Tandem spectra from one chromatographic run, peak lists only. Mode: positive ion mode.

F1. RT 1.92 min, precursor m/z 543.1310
strong (>30%): 543.1301
medium (5-30%): 172.9902 202.9695 230.9456 254.0051 260.1998 364.0110 382.0217 395.9156
weak (<5%): 526.0641

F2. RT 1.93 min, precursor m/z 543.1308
strong (>30%): 543.1343
medium (5-30%): 83.0508 141.9714 157.9685 183.9667 280.0615 336.0085 381.0746 395.0840 438.0448

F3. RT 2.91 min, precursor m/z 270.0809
strong (>30%): 161.0435 217.0329
medium (5-30%): 59.0499 87.0427 218.0383 219.0396
weak (<5%): 88.0470 103.0394 162.0499 235.0414

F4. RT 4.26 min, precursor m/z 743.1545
strong (>30%): 139.0391 283.0611 287.0547 301.0685
medium (5-30%): 245.0456 259.0569 289.0695 299.0528 421.0956 440.1047

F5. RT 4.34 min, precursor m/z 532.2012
strong (>30%): 85.0281 191.0710
medium (5-30%): 109.0268 127.0365 145.0461 189.0549 191.1252 192.0723 317.1024 353.1230

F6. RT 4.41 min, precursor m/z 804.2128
strong (>30%): 139.0377 287.0557 421.0898 743.1658 744.1647
medium (5-30%): 257.0480 271.0587 283.0612 299.0545 301.0736

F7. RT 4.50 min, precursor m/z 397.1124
strong (>30%): 189.0541 217.0478
medium (5-30%): 190.0567 217.0853 218.0511 235.0615 236.0600
weak (<5%): 107.0861 180.0956 189.0817

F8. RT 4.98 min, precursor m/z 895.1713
strong (>30%): 139.0384 153.0174 163.0387 283.0558
medium (5-30%): 146.8145 259.0637 315.0461 421.0923 443.0964 453.0844

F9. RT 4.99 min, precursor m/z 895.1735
strong (>30%): 153.0177 163.0390 283.0575
medium (5-30%): 139.0366 271.0593 301.0772 315.0536 421.0914 423.0999 591.1095

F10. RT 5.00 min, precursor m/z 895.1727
strong (>30%): 153.0185 163.0393 283.0614
medium (5-30%): 139.0381 259.0597 291.0524 301.0717 315.0499 421.0867 895.1666

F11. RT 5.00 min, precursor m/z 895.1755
strong (>30%): 153.0183 163.0391
medium (5-30%): 79.0017 187.1535 283.0575 284.0646 301.0701 365.0105 422.0949 424.0674

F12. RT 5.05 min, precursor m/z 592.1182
strong (>30%): 153.0171
medium (5-30%): 139.0385 154.0259 165.0560 191.0286 199.7891 255.0614 261.0662 270.0530 273.0761

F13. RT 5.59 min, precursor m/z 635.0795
strong (>30%): 343.9962 345.0056 483.0406
medium (5-30%): 123.0422 194.9718 326.9935 363.0140 482.0291 497.0559 635.0835

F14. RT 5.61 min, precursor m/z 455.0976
strong (>30%): 139.0401
medium (5-30%): 174.0237 175.0082 209.0108 252.0435 256.0452 319.0688 328.0648 347.0440 417.1319

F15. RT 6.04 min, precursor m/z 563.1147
strong (>30%): 163.0383 259.0599 393.1005
medium (5-30%): 123.0427 189.0533 271.0563 300.0473 394.0911 413.1148 563.1148

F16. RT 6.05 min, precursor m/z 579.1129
strong (>30%): 123.0434 163.0405 191.0345 203.0364 233.0437 257.0436 275.0586 287.0544 409.0878 579.1170

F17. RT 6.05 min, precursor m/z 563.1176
strong (>30%): 190.0557 213.0534 217.0518 259.0591 271.0608 393.1003 394.0999 563.1188
medium (5-30%): 123.0440 205.0542

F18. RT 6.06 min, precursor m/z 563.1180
strong (>30%): 123.0440 163.0392 241.0507 259.0594 271.0602 393.0973 394.0994 563.1216
medium (5-30%): 153.0176 411.1038

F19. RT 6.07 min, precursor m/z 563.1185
strong (>30%): 163.0368 259.0614 271.0593 393.0959
medium (5-30%): 123.0460 185.0588 213.0554 248.0621 260.0619 563.1133

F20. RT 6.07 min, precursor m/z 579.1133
strong (>30%): 409.0922 410.0987 579.1147
medium (5-30%): 123.0423 139.0368 153.0194 163.0378 233.0446 257.0453 275.0538

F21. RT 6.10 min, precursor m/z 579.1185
strong (>30%): 191.0324 257.0433 409.0894 579.1155
medium (5-30%): 163.0393 203.0336 229.0464 233.0420 275.0587 287.0589

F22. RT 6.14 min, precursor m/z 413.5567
strong (>30%): 153.0177
medium (5-30%): 123.0438 160.9925 163.0372 165.0205 191.0898 220.9936 245.0161 314.9965 318.0271

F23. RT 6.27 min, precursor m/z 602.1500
strong (>30%): 151.0395 153.0169 163.0379 455.0981
medium (5-30%): 123.0428 139.0382 164.0396 191.0275 301.0682 303.0844

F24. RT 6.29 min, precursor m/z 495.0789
strong (>30%): 319.0448
medium (5-30%): 96.0279 101.0202 121.0311 131.0415 137.0228 159.0271 179.0331 263.0570 320.0500

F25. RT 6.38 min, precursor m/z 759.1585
strong (>30%): 302.9944 341.0077 407.0443 597.1031
medium (5-30%): 260.9868 276.9832 303.9987 305.0089 408.0484 435.0560

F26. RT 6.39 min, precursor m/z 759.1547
strong (>30%): 302.9945 341.0113 407.0432 597.1069
medium (5-30%): 262.9976 272.9956 305.0088 408.0448 435.0531 598.1128

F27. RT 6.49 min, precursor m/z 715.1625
strong (>30%): 123.0450 127.0382 163.0387 247.0607 271.0593 275.0582 287.0545 289.0679 409.0900 427.1052

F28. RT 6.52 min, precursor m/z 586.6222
strong (>30%): 153.0174
medium (5-30%): 123.0429 139.0406 151.0392 154.0214 163.0396 271.0619 277.0623 299.0598 434.0889

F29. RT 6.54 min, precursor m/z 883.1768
strong (>30%): 153.0180 271.0582 287.0557 409.0946
medium (5-30%): 259.0576 272.0697 283.0618 393.0954 443.0913 563.1219

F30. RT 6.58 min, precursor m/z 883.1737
strong (>30%): 153.0183 271.0598
medium (5-30%): 123.0425 151.0385 259.0590 287.0550 393.0963 409.0916 411.1052 441.0783

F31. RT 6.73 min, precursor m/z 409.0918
strong (>30%): 237.0546 283.0602 299.0567
medium (5-30%): 123.0472 145.0251 163.0330 173.0593 186.0630 209.0616 265.0517

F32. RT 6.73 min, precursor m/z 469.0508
strong (>30%): 153.0192
medium (5-30%): 123.0513 125.0343 154.0219 157.0653 210.9346 272.0691 283.0626 286.0802 308.9820

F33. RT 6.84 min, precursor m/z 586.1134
strong (>30%): 127.0375 153.0197
medium (5-30%): 61.9152 123.0455 139.0422 154.0219 179.0317 188.0308 247.0581 340.0728

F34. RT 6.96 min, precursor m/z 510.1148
strong (>30%): 153.0186
medium (5-30%): 123.0446 135.0434 139.0368 163.0372 165.0544 206.0404 264.0529 282.0656 289.0657

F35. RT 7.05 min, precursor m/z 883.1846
strong (>30%): 153.0179 271.0609
medium (5-30%): 123.0413 151.0395 259.0602 283.0608 331.0400 421.0910 441.0814 442.0886

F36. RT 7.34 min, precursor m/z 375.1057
strong (>30%): 149.0233 375.1079
medium (5-30%): 69.0331 93.0324 128.0448 177.0569 195.0632 218.0167 229.1030 243.0515

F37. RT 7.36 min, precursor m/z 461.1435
strong (>30%): 107.0481 341.0998 461.1399
medium (5-30%): 91.0352 163.0409 179.0001 206.0547 235.0610 425.1264 443.1322

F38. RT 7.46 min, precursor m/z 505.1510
strong (>30%): 343.0959 344.1026
medium (5-30%): 85.0275 112.0830 177.0531 257.0569 315.1019 327.1004 345.1070 365.0842

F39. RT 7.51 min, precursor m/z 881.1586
strong (>30%): 153.0182 271.0609
medium (5-30%): 139.0380 247.0609 272.0645 283.0636 287.0563 409.0942 441.0819 541.1106

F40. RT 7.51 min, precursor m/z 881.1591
strong (>30%): 153.0183
medium (5-30%): 139.0393 151.0381 154.0212 163.0388 247.0589 271.0610 331.0447 415.0777 441.0809

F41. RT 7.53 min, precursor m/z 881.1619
strong (>30%): 153.0176 271.0607
medium (5-30%): 123.0458 154.0216 179.0375 272.0598 315.0515 409.0932 441.0809 711.1300

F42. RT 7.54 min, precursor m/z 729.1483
strong (>30%): 127.0383 153.0175 289.0735
medium (5-30%): 123.0448 139.0395 163.0376 247.0597 275.0489 287.0544 409.0965

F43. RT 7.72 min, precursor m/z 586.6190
strong (>30%): 123.0444 153.0199
medium (5-30%): 127.0370 139.0404 147.0470 154.0200 163.0376 247.0633 393.0670 441.0913

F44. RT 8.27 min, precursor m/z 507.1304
strong (>30%): 317.0815 345.0757
medium (5-30%): 111.1177 151.0406 282.1046 304.7544 317.1352 344.8022 346.0823 507.1270

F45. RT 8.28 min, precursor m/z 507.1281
strong (>30%): 317.0791 345.0763
medium (5-30%): 153.0146 163.0383 163.1108 257.0468 281.0986 346.0811 405.0591 507.1330

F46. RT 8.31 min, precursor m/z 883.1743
strong (>30%): 153.0179 271.0603
medium (5-30%): 123.0448 154.0204 247.0602 287.0542 409.0953 417.1045 441.0809 591.1143

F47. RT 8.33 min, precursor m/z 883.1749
strong (>30%): 123.0438 153.0184 247.0599 271.0595
medium (5-30%): 272.0642 295.0599 331.0454 421.0941 441.0804 442.0862

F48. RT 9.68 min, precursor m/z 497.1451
strong (>30%): 139.0392
medium (5-30%): 97.0306 97.0645 121.1019 147.0450 149.0622 153.0176 207.0671 271.0608 322.1154

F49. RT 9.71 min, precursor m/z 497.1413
strong (>30%): 139.0386
medium (5-30%): 140.0429 147.0440 207.0640 273.0765
weak (<5%): 91.0528 111.0426 141.0461 155.0611 175.0396

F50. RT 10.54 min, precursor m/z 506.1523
strong (>30%): 343.0959 344.1022
medium (5-30%): 119.0863 187.0724 224.1019 283.0973 301.0851 345.1119 346.1111 498.7265

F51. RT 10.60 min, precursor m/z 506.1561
strong (>30%): 343.0960 344.1039
medium (5-30%): 301.0917 345.1115
weak (<5%): 71.0491 81.0353 88.0473 215.1042 246.0704 330.0897

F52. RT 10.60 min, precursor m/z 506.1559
strong (>30%): 343.0978 344.1061
medium (5-30%): 330.0871 345.1031 346.1120 506.1562
weak (<5%): 301.0869 344.0520 344.1460 387.0747

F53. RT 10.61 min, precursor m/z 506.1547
strong (>30%): 343.0955 344.1013 345.1091
medium (5-30%): 301.0855 330.0818
weak (<5%): 133.1010 153.0527 175.1478 300.0806 343.1522

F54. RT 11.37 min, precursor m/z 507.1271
strong (>30%): 343.0985 345.0754
medium (5-30%): 250.7957 317.0808 318.0830 329.0790 338.3225 344.0961 346.0798 507.1200

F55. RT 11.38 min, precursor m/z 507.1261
strong (>30%): 345.0762
medium (5-30%): 97.0277 224.0483 275.0993 317.0835 318.0809 343.0930 344.1025 346.0807 505.1558

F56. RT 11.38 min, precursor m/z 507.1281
strong (>30%): 317.0823 345.0757
medium (5-30%): 146.0667 288.1157 318.0841 343.0982 344.1034 346.0764 372.0910 507.1274

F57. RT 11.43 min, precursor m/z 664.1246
strong (>30%): 488.1004 489.1014
medium (5-30%): 113.0224 153.0969 165.0515 195.0299 311.0537 336.0797 490.0982 593.2131

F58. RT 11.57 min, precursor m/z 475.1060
strong (>30%): 295.0601 323.0529 475.1015
medium (5-30%): 125.0951 206.1118 239.0733 267.0629 296.0688 311.0620 447.1119

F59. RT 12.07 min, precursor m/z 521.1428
strong (>30%): 317.0806 318.0848 359.0907
medium (5-30%): 189.0535 316.0740 360.0925 361.1018 432.0898 472.2368 477.2674

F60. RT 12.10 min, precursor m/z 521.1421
strong (>30%): 317.0811 359.0915
medium (5-30%): 316.0710 318.0831 360.0933 521.1454
weak (<5%): 235.0786 297.1102 319.0692 359.0188

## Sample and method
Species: Nepenthes x ventrata
Acquired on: Bruker Daltonics maXis series
Preparation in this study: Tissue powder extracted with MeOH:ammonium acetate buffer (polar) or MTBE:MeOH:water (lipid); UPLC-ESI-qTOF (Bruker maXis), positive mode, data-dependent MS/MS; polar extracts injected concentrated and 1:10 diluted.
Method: concentrated injection, positive mode
Material: leaf blade
Treatment: untreated (no prey)
Extract: polar (methanol buffer)
Time: 72 h
Data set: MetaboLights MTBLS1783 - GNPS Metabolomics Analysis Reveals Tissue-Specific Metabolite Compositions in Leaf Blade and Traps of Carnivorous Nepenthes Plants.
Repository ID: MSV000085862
